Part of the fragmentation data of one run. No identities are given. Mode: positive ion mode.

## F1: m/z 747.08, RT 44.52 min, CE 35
dominant, above 30% of base peak: 429.76, 728.91

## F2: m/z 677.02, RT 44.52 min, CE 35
dominant, above 30% of base peak: 328.18

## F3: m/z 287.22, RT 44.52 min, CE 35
dominant, above 30% of base peak: 269.11
intermediate, 10-30%: 174.98, 209.27, 229.07, 246.04
minor, below 10%: 125.13, 222.95, 232.99, 243.16, 268.48

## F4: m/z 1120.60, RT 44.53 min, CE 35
dominant, above 30% of base peak: 648.09

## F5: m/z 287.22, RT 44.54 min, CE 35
dominant, above 30% of base peak: 144.92, 243.85

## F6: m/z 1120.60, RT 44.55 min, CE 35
dominant, above 30% of base peak: 990.09, 1085.06
intermediate, 10-30%: 692.14

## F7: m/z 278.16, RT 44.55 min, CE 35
dominant, above 30% of base peak: 121.08, 229.29, 242.81, 260.23
intermediate, 10-30%: 165.29, 186.87, 215.14, 235.31, 261.12
minor, below 10%: 168.78

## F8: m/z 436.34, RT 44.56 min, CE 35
dominant, above 30% of base peak: 279.14, 313.14, 349.31, 358.87, 391.00, 393.76, 413.45, 418.96
intermediate, 10-30%: 197.05, 347.22

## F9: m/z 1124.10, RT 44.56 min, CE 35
dominant, above 30% of base peak: 871.41, 1105.79

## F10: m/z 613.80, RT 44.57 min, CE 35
dominant, above 30% of base peak: 327.09, 584.02, 595.55

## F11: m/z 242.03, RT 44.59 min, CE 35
dominant, above 30% of base peak: 172.01, 178.23, 200.60, 210.36, 223.14, 224.68
intermediate, 10-30%: 214.11

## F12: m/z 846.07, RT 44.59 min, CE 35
dominant, above 30% of base peak: 632.07, 651.91, 805.13

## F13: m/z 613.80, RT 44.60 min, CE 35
dominant, above 30% of base peak: 592.00
intermediate, 10-30%: 413.65

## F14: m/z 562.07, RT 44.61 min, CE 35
dominant, above 30% of base peak: 300.42, 530.94
intermediate, 10-30%: 424.03, 482.83

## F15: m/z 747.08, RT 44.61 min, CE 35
dominant, above 30% of base peak: 472.51, 627.55, 715.97
intermediate, 10-30%: 720.07

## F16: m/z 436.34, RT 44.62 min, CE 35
dominant, above 30% of base peak: 391.04
intermediate, 10-30%: 419.59
minor, below 10%: 260.66, 319.19, 396.11, 407.51

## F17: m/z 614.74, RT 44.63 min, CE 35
dominant, above 30% of base peak: 341.54

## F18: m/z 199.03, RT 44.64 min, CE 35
dominant, above 30% of base peak: 96.98, 157.91, 181.10
intermediate, 10-30%: 71.85, 95.97, 110.01, 111.94, 135.11, 139.09, 156.19

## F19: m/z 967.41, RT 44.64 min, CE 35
dominant, above 30% of base peak: 859.22, 892.43
intermediate, 10-30%: 717.07

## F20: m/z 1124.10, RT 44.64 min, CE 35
dominant, above 30% of base peak: 754.41, 856.94, 1080.07
intermediate, 10-30%: 1033.49

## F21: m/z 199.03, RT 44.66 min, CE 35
dominant, above 30% of base peak: 80.90, 82.93, 97.05, 157.84, 181.00
intermediate, 10-30%: 66.94, 110.85, 152.92, 163.09, 196.18

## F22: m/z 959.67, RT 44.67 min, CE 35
dominant, above 30% of base peak: 539.86

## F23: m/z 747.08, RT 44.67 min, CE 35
dominant, above 30% of base peak: 666.41, 710.24, 728.44

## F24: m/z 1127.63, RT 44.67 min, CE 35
dominant, above 30% of base peak: 535.95
intermediate, 10-30%: 902.19

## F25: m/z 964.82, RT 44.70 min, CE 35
dominant, above 30% of base peak: 887.77, 946.66

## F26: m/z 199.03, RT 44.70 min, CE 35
dominant, above 30% of base peak: 157.98, 163.15, 181.23
intermediate, 10-30%: 71.73, 96.76, 111.24, 121.06, 123.95, 141.80, 143.11

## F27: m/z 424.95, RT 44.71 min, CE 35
dominant, above 30% of base peak: 406.93, 415.88
intermediate, 10-30%: 271.16, 296.40, 311.19, 344.82

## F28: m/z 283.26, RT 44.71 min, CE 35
dominant, above 30% of base peak: 265.20
intermediate, 10-30%: 138.74, 177.05, 221.14, 242.34
minor, below 10%: 127.03, 132.60, 213.14, 224.40, 239.14

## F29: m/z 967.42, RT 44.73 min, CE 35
dominant, above 30% of base peak: 508.04, 967.76

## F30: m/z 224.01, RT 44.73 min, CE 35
dominant, above 30% of base peak: 182.95, 206.97
intermediate, 10-30%: 215.09
minor, below 10%: 166.02

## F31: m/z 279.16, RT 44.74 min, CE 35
dominant, above 30% of base peak: 204.90
intermediate, 10-30%: 148.93, 166.88, 261.12
minor, below 10%: 139.09, 186.09, 197.20, 216.19, 221.26, 261.88

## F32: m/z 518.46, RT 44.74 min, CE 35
dominant, above 30% of base peak: 284.05, 363.19, 472.12

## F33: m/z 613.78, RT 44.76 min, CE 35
dominant, above 30% of base peak: 410.03, 446.53, 576.95, 583.87
intermediate, 10-30%: 527.78

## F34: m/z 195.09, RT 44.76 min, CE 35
dominant, above 30% of base peak: 137.98
intermediate, 10-30%: 88.94, 133.08, 151.03, 153.81
minor, below 10%: 94.91

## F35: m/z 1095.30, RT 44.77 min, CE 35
dominant, above 30% of base peak: 344.63

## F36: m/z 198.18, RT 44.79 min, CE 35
dominant, above 30% of base peak: 68.96, 78.86, 82.83, 93.15, 110.97, 121.02, 122.84, 125.21, 180.02
intermediate, 10-30%: 70.88

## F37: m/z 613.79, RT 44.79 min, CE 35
dominant, above 30% of base peak: 414.91, 567.09
intermediate, 10-30%: 244.05

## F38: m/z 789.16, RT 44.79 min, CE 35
dominant, above 30% of base peak: 591.88, 606.61, 649.89, 771.06
intermediate, 10-30%: 450.40, 558.22

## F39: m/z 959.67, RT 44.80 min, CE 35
dominant, above 30% of base peak: 684.17

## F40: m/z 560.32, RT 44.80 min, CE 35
dominant, above 30% of base peak: 538.30

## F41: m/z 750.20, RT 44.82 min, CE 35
dominant, above 30% of base peak: 676.93

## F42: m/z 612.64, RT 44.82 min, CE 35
dominant, above 30% of base peak: 554.39, 581.91, 612.96

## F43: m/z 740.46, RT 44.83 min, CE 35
dominant, above 30% of base peak: 723.26
intermediate, 10-30%: 324.90, 573.55, 617.29, 652.30, 693.97, 721.64

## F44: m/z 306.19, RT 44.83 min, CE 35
dominant, above 30% of base peak: 209.38, 285.48, 288.23
intermediate, 10-30%: 143.02, 201.14, 242.82, 244.10, 264.60, 289.25
minor, below 10%: 215.14

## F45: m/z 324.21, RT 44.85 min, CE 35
dominant, above 30% of base peak: 268.20

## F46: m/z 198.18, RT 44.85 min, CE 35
dominant, above 30% of base peak: 71.70, 82.99, 94.73, 97.17, 107.00, 110.86, 114.15, 121.09, 153.31, 179.88

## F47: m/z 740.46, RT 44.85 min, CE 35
dominant, above 30% of base peak: 300.57, 485.49, 528.41, 705.17, 723.58
intermediate, 10-30%: 308.75

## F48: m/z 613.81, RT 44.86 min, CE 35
dominant, above 30% of base peak: 586.48, 594.84, 595.75
intermediate, 10-30%: 381.13, 576.84

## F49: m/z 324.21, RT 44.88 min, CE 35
dominant, above 30% of base peak: 268.25
minor, below 10%: 212.12

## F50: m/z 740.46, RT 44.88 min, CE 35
dominant, above 30% of base peak: 679.45, 723.27

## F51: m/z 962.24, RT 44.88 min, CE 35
dominant, above 30% of base peak: 410.61

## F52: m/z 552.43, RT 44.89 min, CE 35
dominant, above 30% of base peak: 535.49
intermediate, 10-30%: 405.51

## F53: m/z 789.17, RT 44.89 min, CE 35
dominant, above 30% of base peak: 386.21, 682.30, 712.64, 743.83, 780.83
intermediate, 10-30%: 290.13

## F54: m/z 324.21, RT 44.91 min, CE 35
dominant, above 30% of base peak: 268.15

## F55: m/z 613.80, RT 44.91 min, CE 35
dominant, above 30% of base peak: 557.54, 566.97, 579.65, 604.21

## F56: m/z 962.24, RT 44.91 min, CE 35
dominant, above 30% of base peak: 308.18, 936.43

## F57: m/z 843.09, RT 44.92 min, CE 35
dominant, above 30% of base peak: 482.21, 802.05, 806.11

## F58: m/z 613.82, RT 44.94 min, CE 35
dominant, above 30% of base peak: 455.39, 478.60, 564.13, 566.91, 613.78
intermediate, 10-30%: 598.75

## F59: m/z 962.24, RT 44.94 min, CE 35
dominant, above 30% of base peak: 747.89

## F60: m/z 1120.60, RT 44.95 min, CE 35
dominant, above 30% of base peak: 490.71, 972.26, 990.38

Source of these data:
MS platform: LTQ-FT (Thermo Fisher Scientific)
This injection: blank or medium control
Data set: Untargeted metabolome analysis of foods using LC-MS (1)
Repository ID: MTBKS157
